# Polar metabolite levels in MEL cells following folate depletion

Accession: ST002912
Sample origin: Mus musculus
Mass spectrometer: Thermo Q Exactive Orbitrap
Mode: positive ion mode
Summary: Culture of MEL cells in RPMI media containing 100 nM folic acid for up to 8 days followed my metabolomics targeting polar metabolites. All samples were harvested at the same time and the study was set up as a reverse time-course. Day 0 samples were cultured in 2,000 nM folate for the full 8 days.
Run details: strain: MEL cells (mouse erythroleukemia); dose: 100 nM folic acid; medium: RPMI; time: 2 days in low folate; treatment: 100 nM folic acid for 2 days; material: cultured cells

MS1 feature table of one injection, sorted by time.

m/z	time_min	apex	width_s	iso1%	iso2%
738.623	19.90	7.5e4	10	-	-
279.833	19.90	7.0e4	16	-	-
440.786	19.92	5.1e5	20	-	-
516.698	19.92	4.6e5	17	-	-
540.742	19.92	3.4e5	20	-	-
738.655	19.92	2.9e5	20	-	-
140.917	19.92	2.7e5	24	-	-
508.665	19.92	1.9e5	20	-	-
636.637	19.92	1.9e5	20	-	-
800.591	19.92	1.7e5	19	-	-
418.756	19.92	1.6e5	26	-	-
178.865	19.92	1.3e5	17	-	-
240.874	19.92	9.4e4	16	-	-
818.565	19.92	8.9e4	16	-	-
746.610	19.92	8.2e4	14	-	-
565.676	19.92	7.9e4	13	-	-
665.632	19.92	6.9e4	14	-	-
623.729	19.92	6.9e4	17	-	-
527.721	19.92	6.7e4	11	-	-
250.051	19.94	8.0e5	41	-	-
452.699	19.94	6.5e5	19	2	-
678.654	19.94	6.1e5	19	18	-
614.655	19.94	5.6e5	19	24	-
776.611	19.94	5.2e5	17	20	77
236.838	19.94	2.8e5	20	-	-
814.568	19.94	2.5e5	17	30	107
315.790	19.94	2.5e5	20	-	-
876.568	19.94	2.4e5	16	-	-
332.788	19.94	2.4e5	30	-	-
752.567	19.94	2.0e5	17	-	-
654.609	19.94	1.9e5	17	-	-
374.749	19.94	1.8e5	19	-	-
780.609	19.94	1.5e5	16	-	-
596.677	19.94	1.3e5	13	39	-
916.521	19.94	1.2e5	20	-	-
626.677	19.94	1.1e5	13	-	-
840.610	19.94	1.1e5	16	-	-
526.689	19.94	9.1e4	10	-	-
564.677	19.94	8.2e4	6	-	-
797.587	19.94	8.1e4	6	-	-
442.784	19.94	8.0e4	18	-	-
618.652	19.94	7.7e4	20	-	-
196.875	19.94	7.0e4	31	-	-
340.829	19.95	7.4e5	22	-	-
318.783	19.95	4.9e5	22	-	-
254.865	19.95	3.3e5	36	-	-
515.699	19.95	1.1e5	17	-	-
534.677	19.95	1.1e5	13	-	-
578.698	19.97	6.3e5	19	-	-
552.656	19.97	4.3e5	19	-	-
714.611	19.97	3.3e5	20	26	67
198.898	19.97	2.9e5	38	-	-
336.810	19.97	2.5e5	32	-	-
418.740	19.97	2.4e5	17	-	-
652.611	19.97	2.3e5	17	-	-
377.791	19.97	2.1e5	20	-	-
642.697	19.97	2.0e5	20	-	-
878.567	19.97	1.6e5	19	-	-
580.697	19.97	1.6e5	23	-	-
914.525	19.97	1.5e5	19	-	-
243.980	19.97	1.5e5	51	-	-
545.700	19.97	1.3e5	9	-	-
232.040	19.97	1.2e5	48	-	-
646.654	19.97	1.1e5	17	-	-
415.747	19.97	1.0e5	19	-	-
607.667	19.97	9.3e4	14	-	-
668.669	19.97	8.7e4	10	-	-
156.042	19.97	8.3e4	64	-	-
727.632	19.97	8.1e4	10	-	-
690.564	19.97	7.8e4	12	-	-
495.721	19.97	7.4e4	4	-	-
657.676	19.97	7.3e4	11	-	-
790.521	19.97	7.1e4	9	-	-
210.875	19.97	7.0e4	26	-	-
496.720	19.97	7.0e4	7	-	-
372.751	19.97	8.7e5	20	-	-
250.843	19.99	3.6e5	34	-	-
677.655	19.99	1.7e5	19	-	-
838.612	19.99	1.6e5	19	-	-
754.565	19.99	1.3e5	17	-	-
595.678	19.99	1.2e5	10	-	-
256.863	19.99	1.2e5	10	-	-
233.845	19.99	1.0e5	23	-	-
252.841	19.99	9.2e4	29	-	-
645.654	19.99	9.1e4	14	-	-
388.755	19.99	8.6e4	19	-	-
334.787	19.99	8.6e4	23	-	-
647.653	19.99	8.1e4	10	-	-
500.702	19.99	8.0e4	23	-	-
537.712	19.99	7.9e4	14	-	-
569.711	19.99	7.7e4	14	-	-
880.564	19.99	7.4e4	14	-	-
168.138	19.99	7.4e4	7	-	-
470.700	20.02	8.9e4	25	-	-
194.877	20.06	4.6e5	41	-	-
280.844	20.06	1.1e5	30	-	-
176.889	20.06	9.2e4	7	-	-
176.939	20.11	1.0e5	10	-	-
176.884	20.19	2.2e5	10	-	-
172.919	20.23	2.7e5	44	-	-
176.884	20.26	1.2e5	6	-	-
112.931	20.31	6.8e4	41	-	-
234.869	20.61	8.3e4	36	-	-
266.865	20.69	1.2e5	27	-	-
